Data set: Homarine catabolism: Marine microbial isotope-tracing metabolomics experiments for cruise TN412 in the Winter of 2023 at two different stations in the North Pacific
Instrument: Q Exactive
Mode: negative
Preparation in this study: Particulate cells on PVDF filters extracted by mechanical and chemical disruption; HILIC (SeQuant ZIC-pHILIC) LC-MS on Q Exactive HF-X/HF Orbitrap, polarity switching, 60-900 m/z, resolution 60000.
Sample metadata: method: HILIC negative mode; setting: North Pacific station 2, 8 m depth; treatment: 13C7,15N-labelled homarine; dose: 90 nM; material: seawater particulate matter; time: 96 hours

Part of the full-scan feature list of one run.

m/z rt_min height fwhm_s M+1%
108.045 1.65 6.0e4 26 -
151.051 1.65 5.4e4 20 -
112.985 1.65 5.2e4 10 -
199.043 1.67 9.9e4 6 -
173.118 1.67 8.4e4 5 -
80.916 1.67 8.3e4 11 -
121.101 1.67 7.6e4 6 -
199.097 1.68 1.4e5 7 -
129.015 1.68 7.8e4 6 -
335.151 1.68 4.9e4 17 -
179.071 1.70 1.8e5 8 -
199.134 1.70 1.2e5 9 -
194.545 1.70 1.1e5 9 -
135.081 1.70 1.0e5 10 -
225.007 1.70 6.6e4 6 -
261.113 1.70 6.5e4 10 -
313.145 1.70 6.2e4 10 -
279.124 1.71 4.2e5 8 17
352.222 1.71 1.5e5 13 -
337.166 1.71 8.9e4 15 -
155.107 1.71 8.8e4 9 -
257.155 1.71 6.8e4 7 -
107.049 1.71 6.3e4 19 -
227.093 1.71 5.8e4 15 -
407.208 1.71 5.6e4 28 -
161.096 1.71 5.1e4 8 -
200.094 1.73 2.0e5 43 -
108.039 1.73 1.6e5 29 -
148.062 1.73 1.5e5 14 -
142.040 1.73 1.3e5 23 -
239.105 1.73 9.6e4 17 -
176.094 1.73 8.7e4 13 -
193.087 1.73 7.5e4 19 -
122.054 1.73 6.4e4 12 -
99.055 1.73 6.1e4 21 -
132.039 1.73 5.9e4 11 -
139.062 1.73 5.5e4 9 -
257.116 1.73 5.5e4 20 -
110.071 1.73 5.5e4 6 -
89.013 1.74 2.8e5 23 -
119.060 1.74 2.4e5 84 -
213.089 1.74 1.8e5 37 -
210.078 1.74 1.4e5 22 -
191.057 1.74 8.6e4 21 -
227.105 1.74 8.1e4 8 -
229.084 1.74 7.9e4 53 -
143.070 1.74 7.6e4 21 -
147.056 1.74 7.5e4 22 -
158.055 1.74 6.9e4 18 -
64.018 1.74 6.2e4 7 -
132.019 1.74 6.1e4 21 -
108.032 1.74 5.9e4 16 -
113.060 1.74 5.9e4 11 -
172.051 1.74 5.8e4 17 -
135.970 1.74 5.8e4 18 -
123.030 1.74 5.8e4 17 -
129.045 1.74 5.4e4 11 -
149.071 1.74 5.4e4 11 -
174.042 1.74 5.0e4 7 -
112.051 1.74 5.0e4 7 -
151.070 1.74 4.9e4 20 -
365.197 1.76 4.4e5 31 24
327.218 1.76 2.0e5 13 -
173.022 1.76 1.6e5 6 -
163.076 1.76 1.4e5 5 -
283.155 1.76 1.1e5 7 -
177.092 1.76 9.5e4 10 -
197.118 1.76 9.0e4 8 -
271.086 1.76 8.3e4 7 -
119.048 1.76 8.0e4 28 -
289.108 1.76 6.2e4 9 -
319.155 1.76 5.9e4 22 -
114.935 1.76 5.7e4 13 -
341.197 1.76 5.4e4 13 -
95.024 1.78 4.8e5 24 -
297.171 1.78 2.9e5 10 28
207.102 1.78 2.3e5 7 -
123.067 1.78 1.7e5 16 -
204.089 1.78 1.7e5 16 -
293.140 1.78 1.1e5 23 -
351.145 1.78 8.4e4 20 -
200.057 1.78 7.7e4 36 -
311.140 1.78 7.3e4 12 -
164.057 1.78 7.0e4 9 -
137.054 1.78 7.0e4 24 -
72.992 1.78 7.0e4 6 -
68.024 1.78 6.9e4 17 -
61.004 1.78 6.9e4 23 -
214.610 1.78 6.8e4 10 -
164.065 1.78 6.7e4 8 -
259.134 1.78 5.9e4 15 -
148.070 1.78 5.3e4 7 -
319.140 1.79 5.2e5 9 15
325.203 1.79 2.2e5 29 23
151.076 1.79 1.1e5 10 -
137.046 1.79 1.0e5 10 -
242.105 1.79 7.4e4 25 -
134.054 1.79 5.9e4 6 -
66.017 1.79 5.5e4 5 -
226.074 1.79 5.3e4 10 -
103.029 1.79 4.9e4 8 -
295.155 1.81 2.4e5 14 -
179.034 1.81 1.3e5 6 -
61.027 1.81 7.9e4 39 -
141.091 1.81 7.7e4 12 -
312.012 1.81 6.8e4 91 -
160.084 1.81 6.7e4 8 -
71.013 1.82 7.4e4 21 -
233.118 1.82 5.6e4 9 -
107.060 1.82 5.6e4 12 -
277.156 1.86 2.9e5 11 20
214.969 1.86 1.5e5 6 -
419.208 1.86 1.1e5 19 -
153.091 1.86 1.0e5 8 -
665.780 1.86 7.4e4 31 -
202.952 1.86 6.9e4 13 -
185.118 1.86 6.8e4 19 -
61.002 1.87 2.0e5 15 -
185.082 1.87 1.9e5 25 -
137.096 1.87 9.5e4 13 -
223.134 1.87 8.5e4 9 -
329.234 1.87 8.2e4 14 -
180.077 1.87 5.6e4 18 -
296.159 1.87 4.9e4 16 -
139.076 1.89 3.8e5 7 -
197.082 1.89 3.7e5 8 14
61.017 1.89 3.4e5 17 -
159.007 1.89 1.2e5 6 -
223.097 1.89 7.6e4 16 -
109.065 1.90 5.7e4 6 -
183.102 1.92 1.7e5 8 -
157.010 1.92 1.2e5 6 -
179.057 1.92 9.1e4 9 -
122.035 1.93 5.6e5 22 -
76.987 1.93 2.8e5 6 -
253.108 1.93 1.6e5 8 -
139.050 1.93 1.6e5 10 -
166.062 1.93 1.4e5 12 -
112.051 1.93 1.3e5 5 -
109.051 1.93 1.2e5 7 -
291.161 1.93 1.2e5 10 -
94.004 1.93 1.2e5 14 -
112.039 1.93 9.0e4 6 -
115.050 1.93 8.5e4 12 -
193.073 1.93 8.2e4 59 -
135.044 1.93 8.0e4 17 -
632.794 1.93 7.6e4 23 -
137.071 1.93 7.1e4 6 -
131.043 1.93 7.0e4 21 -
95.916 1.93 7.0e4 6 -
80.024 1.93 6.1e4 12 -
191.057 1.93 6.1e4 13 -
132.019 1.93 6.0e4 14 -
187.081 1.93 6.0e4 8 -
126.030 1.93 5.9e4 7 -
205.073 1.93 5.9e4 37 -
151.070 1.93 5.8e4 8 -
126.066 1.93 5.6e4 5 -
108.044 1.93 4.9e4 4 -
179.093 1.93 4.9e4 17 -
243.172 1.95 4.0e5 12 -
178.062 1.95 6.8e4 11 -
421.173 1.95 6.7e4 4 -
178.073 1.95 5.8e4 13 -
152.082 1.95 4.8e4 26 -
129.091 1.96 5.4e5 6 -
209.118 1.96 1.4e5 9 -
185.027 1.96 1.1e5 8 -
225.077 1.96 9.1e4 9 -
201.149 1.96 8.7e4 7 -
241.108 1.96 6.9e4 5 -
87.008 1.96 6.5e4 18 -
153.055 1.96 6.2e4 13 -
314.209 1.96 5.7e4 15 -
242.176 1.98 1.5e5 8 -
155.071 1.98 1.0e5 8 -
289.145 1.98 5.7e4 12 -
95.979 1.98 5.4e4 19 -
181.086 1.99 4.4e5 8 12
137.060 1.99 2.4e5 6 -
145.086 1.99 1.0e5 7 -
112.985 1.99 9.3e4 8 -
239.140 1.99 6.7e4 43 -
244.175 1.99 5.9e4 13 -
252.101 1.99 5.7e4 28 -
73.016 1.99 5.5e4 30 -
484.851 1.99 5.0e4 19 -
230.936 1.99 4.9e4 15 -
171.102 2.01 2.9e5 18 14
213.964 2.01 1.4e5 6 -
221.082 2.03 7.2e4 8 -
215.010 2.03 5.9e4 25 -
61.017 2.04 2.4e5 7 -
369.229 2.04 7.8e4 18 -
377.983 2.04 6.3e4 17 -
129.055 2.06 2.0e5 12 -
110.024 2.07 5.3e4 23 -
227.092 2.09 4.4e5 12 -
261.128 2.09 9.7e4 12 -
281.140 2.09 7.9e4 7 -
